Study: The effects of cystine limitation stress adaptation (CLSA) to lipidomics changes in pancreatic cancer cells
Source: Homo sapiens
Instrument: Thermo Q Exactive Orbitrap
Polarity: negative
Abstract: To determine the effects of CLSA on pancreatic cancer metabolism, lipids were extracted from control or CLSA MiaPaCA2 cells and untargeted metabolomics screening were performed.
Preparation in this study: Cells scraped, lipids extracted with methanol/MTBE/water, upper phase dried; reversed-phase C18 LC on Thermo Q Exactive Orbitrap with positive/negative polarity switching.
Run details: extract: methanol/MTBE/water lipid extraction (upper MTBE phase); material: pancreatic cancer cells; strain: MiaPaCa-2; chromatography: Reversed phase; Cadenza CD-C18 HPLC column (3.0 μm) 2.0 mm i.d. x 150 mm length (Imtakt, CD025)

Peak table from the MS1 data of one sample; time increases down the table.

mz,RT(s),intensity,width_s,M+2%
471.187,241,5.2e4,39,-
165.057,241,5.1e4,41,-
319.003,241,5.0e4,26,-
349.187,241,4.9e4,100,-
358.995,241,4.8e4,49,-
502.294,244,2.5e5,31,-
552.330,244,9.8e4,23,-
445.172,244,9.8e4,24,-
463.183,244,9.5e4,53,-
270.216,244,9.2e4,13,-
505.192,244,8.1e4,27,-
257.213,244,7.9e4,32,-
470.189,244,7.7e4,22,-
315.218,244,7.6e4,20,-
338.110,244,7.4e4,46,-
407.157,244,6.5e4,68,-
260.122,244,6.3e4,31,-
273.171,244,6.2e4,67,-
487.219,244,6.0e4,30,-
449.167,244,5.9e4,15,-
327.255,244,5.4e4,28,-
299.096,246,3.8e5,8,-
349.206,246,3.7e5,19,-
199.171,246,1.9e5,14,-
392.156,246,1.2e5,34,-
343.249,246,1.2e5,40,-
526.215,246,1.1e5,24,-
590.348,246,9.9e4,33,-
420.197,246,9.6e4,14,-
417.214,246,9.4e4,26,-
424.146,246,9.3e4,36,-
158.083,246,8.5e4,44,-
508.204,246,8.5e4,36,-
216.014,246,8.0e4,17,-
575.273,246,7.2e4,24,-
429.177,246,7.0e4,17,-
306.128,246,6.6e4,51,-
501.196,246,6.6e4,26,-
376.170,246,6.5e4,74,-
450.199,246,6.4e4,23,-
341.161,246,6.3e4,24,-
579.304,246,6.2e4,29,-
194.925,246,6.0e4,37,-
519.208,246,5.9e4,31,-
227.166,246,5.9e4,22,-
190.929,249,2.5e5,58,-
473.283,249,2.4e5,14,-
535.352,249,2.1e5,20,-
373.151,249,1.7e5,34,-
350.110,249,1.4e5,33,-
307.195,249,1.3e5,20,-
305.161,249,1.1e5,36,-
309.147,249,1.0e5,14,-
223.020,249,1.0e5,19,-
357.156,249,9.8e4,14,-
477.198,249,9.5e4,22,-
308.999,249,9.2e4,32,-
494.225,249,8.1e4,22,-
323.091,249,8.1e4,22,-
333.221,249,8.0e4,23,-
438.162,249,7.8e4,19,-
315.182,249,7.7e4,17,-
385.151,249,7.4e4,24,-
473.203,249,7.3e4,33,-
420.152,249,7.2e4,29,-
448.183,249,7.2e4,17,-
146.940,249,7.1e4,27,-
380.157,249,7.0e4,26,-
304.112,249,7.0e4,19,-
186.086,249,6.9e4,26,-
434.167,249,6.7e4,21,-
498.220,249,6.4e4,24,-
443.193,249,6.1e4,24,-
233.067,249,5.8e4,30,-
522.283,249,5.6e4,19,-
249.978,252,2.2e5,12,-
384.936,252,1.7e5,14,-
378.141,252,1.4e5,36,-
436.182,252,1.2e5,29,-
337.206,252,1.2e5,17,-
389.146,252,1.2e5,17,-
355.020,252,1.1e5,29,-
505.229,252,1.1e5,42,-
220.969,252,1.0e5,34,-
207.932,252,1.0e5,29,-
394.136,252,1.0e5,24,-
535.240,252,1.0e5,37,-
423.188,252,9.9e4,34,-
510.220,252,9.8e4,29,-
482.189,252,9.2e4,24,-
517.229,252,8.9e4,19,-
431.230,252,8.7e4,26,-
378.919,252,8.6e4,47,-
327.145,252,8.0e4,22,-
322.115,252,7.2e4,19,-
249.098,252,7.2e4,20,-
248.086,252,6.8e4,22,-
346.160,252,6.5e4,24,-
619.263,252,6.2e4,22,-
211.062,252,5.9e4,30,-
445.134,252,5.9e4,29,-
593.283,252,5.8e4,24,-
383.015,252,5.7e4,30,-
424.183,252,5.5e4,29,-
369.036,252,5.1e4,22,-
388.253,255,3.1e5,19,-
323.014,255,1.5e5,42,-
339.291,255,1.4e5,16,-
396.152,255,1.1e5,17,-
567.267,255,9.5e4,29,-
450.163,255,8.2e4,17,-
505.266,255,7.5e4,22,-
415.123,255,6.6e4,32,-
183.103,255,6.2e4,19,-
361.114,255,6.1e4,36,-
521.224,255,6.0e4,19,-
554.249,255,5.8e4,26,-
341.124,255,5.6e4,17,-
267.124,255,5.3e4,41,-
413.182,255,5.2e4,36,-
264.992,255,4.9e4,55,-
422.268,258,9.1e4,11,-
259.155,258,7.2e4,21,-
410.168,258,6.8e4,26,-
258.916,258,6.5e4,24,-
595.298,258,6.0e4,24,-
480.209,258,4.9e4,22,-
616.365,260,1.1e5,11,-
191.947,260,7.4e4,40,-
415.198,260,6.8e4,68,-
299.187,260,6.1e4,122,-
162.021,260,5.4e4,39,-
145.925,263,1.1e5,18,-
444.334,265,3.6e5,18,-
255.233,265,7.1e4,15,-
278.176,268,4.3e5,33,-
609.279,268,7.1e4,19,-
698.291,271,5.4e5,22,7
795.279,271,2.0e5,19,-
349.242,271,1.4e5,22,-
189.922,271,1.3e5,29,-
386.292,271,8.7e4,13,-
596.299,271,8.2e4,22,-
671.270,271,7.8e4,13,-
444.973,271,7.2e4,58,-
727.306,273,2.9e5,22,-
347.244,273,1.4e5,14,-
568.354,273,9.5e4,11,-
189.932,275,1.4e5,22,-
381.232,275,9.8e4,15,-
422.167,275,7.8e4,21,-
452.315,278,3.0e5,16,-
470.349,278,2.6e5,17,-
403.123,278,7.9e4,44,-
383.329,280,2.0e5,18,-
464.266,280,1.2e5,24,-
313.239,280,9.3e4,11,-
405.018,280,7.9e4,12,-
371.172,280,7.4e4,26,-
316.213,282,4.1e5,21,-
362.219,282,1.4e5,17,-
351.203,282,1.4e5,13,-
375.203,282,1.0e5,14,-
421.209,282,9.7e4,24,-
480.310,282,9.6e4,12,-
270.216,282,9.5e4,16,-
271.001,282,7.5e4,19,-
593.283,282,4.9e4,61,-
190.929,284,3.5e5,10,-
608.319,284,3.3e5,16,-
368.281,284,2.0e5,9,-
299.919,284,1.3e5,10,-
676.311,284,1.2e5,10,-
152.036,284,9.2e4,14,-
174.050,284,9.2e4,19,-
557.322,284,8.4e4,14,-
415.161,284,7.8e4,29,-
338.110,284,7.7e4,10,-
261.134,284,7.6e4,40,-
363.231,287,1.6e5,20,-
150.003,287,1.1e5,19,-
189.041,287,1.0e5,23,-
425.258,287,8.7e4,16,-
357.119,287,8.1e4,21,-
459.224,289,1.0e5,38,-
401.253,289,9.5e4,12,-
216.096,289,8.9e4,17,-
159.031,289,8.7e4,24,-
441.248,289,8.3e4,15,-
575.273,289,4.9e4,13,-
390.250,292,1.3e5,12,-
503.250,292,8.7e4,29,-
285.208,295,1.5e5,20,-
253.108,295,1.0e5,20,-
351.167,295,7.1e4,29,-
440.266,297,2.9e5,24,-
159.976,297,2.8e5,27,-
413.247,297,2.3e5,19,-
491.264,297,1.2e5,15,-
634.337,297,1.0e5,18,-
